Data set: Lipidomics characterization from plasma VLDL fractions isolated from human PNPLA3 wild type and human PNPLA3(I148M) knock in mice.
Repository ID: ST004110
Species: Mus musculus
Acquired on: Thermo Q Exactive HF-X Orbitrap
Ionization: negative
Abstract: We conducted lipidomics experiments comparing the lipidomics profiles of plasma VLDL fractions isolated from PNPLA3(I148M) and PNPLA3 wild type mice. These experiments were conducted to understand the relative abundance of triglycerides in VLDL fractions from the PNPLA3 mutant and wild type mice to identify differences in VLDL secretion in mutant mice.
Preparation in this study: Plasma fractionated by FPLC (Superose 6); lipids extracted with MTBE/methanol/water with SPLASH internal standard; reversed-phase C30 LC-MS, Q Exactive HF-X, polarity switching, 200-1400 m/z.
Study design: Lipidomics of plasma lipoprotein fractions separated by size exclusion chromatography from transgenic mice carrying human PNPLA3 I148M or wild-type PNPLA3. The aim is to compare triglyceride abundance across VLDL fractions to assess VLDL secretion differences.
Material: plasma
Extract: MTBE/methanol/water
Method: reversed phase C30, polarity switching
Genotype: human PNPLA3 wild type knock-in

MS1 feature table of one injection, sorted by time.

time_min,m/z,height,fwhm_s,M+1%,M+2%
8.36,399.960,7.4e4,8,-,-
8.36,688.787,5.8e4,12,-,-
8.36,212.988,5.8e4,8,-,-
8.38,285.909,6.2e4,18,-,-
8.38,372.902,4.5e4,5,-,-
8.39,616.871,7.6e4,20,-,-
8.39,490.859,7.5e4,10,-,-
8.39,339.904,6.7e4,10,-,-
8.39,573.891,6.0e4,19,-,-
8.39,636.878,6.0e4,6,-,-
8.39,688.958,6.0e4,19,-,-
8.39,844.948,5.3e4,9,-,-
8.41,249.119,9.7e4,33,-,-
8.41,280.090,8.0e4,13,-,-
8.41,540.924,7.7e4,4,-,-
8.41,492.856,6.8e4,7,-,-
8.41,317.097,6.6e4,11,-,-
8.41,576.883,5.4e4,4,-,-
8.41,229.008,5.1e4,8,-,-
8.42,658.820,8.4e4,12,-,-
8.42,357.064,6.8e4,12,-,-
8.42,278.111,5.5e4,5,-,-
8.44,642.807,1.0e5,35,-,-
8.44,359.108,9.5e4,78,-,-
8.44,590.898,6.8e4,16,-,-
8.44,279.010,6.8e4,14,-,-
8.44,600.919,5.4e4,19,-,-
8.45,534.932,1.2e5,17,-,-
8.45,249.964,9.5e4,14,-,-
8.45,542.855,6.7e4,6,-,-
8.45,230.041,6.4e4,26,-,-
8.47,224.829,1.3e5,12,-,-
8.47,584.841,6.7e4,4,-,-
8.47,668.842,5.4e4,12,-,-
8.47,443.151,5.1e4,9,-,-
8.47,231.048,4.4e4,8,-,-
8.48,325.184,8.8e4,17,-,-
8.48,838.949,6.9e4,6,-,-
8.48,376.068,4.8e4,13,-,-
8.48,403.093,4.6e4,27,-,-
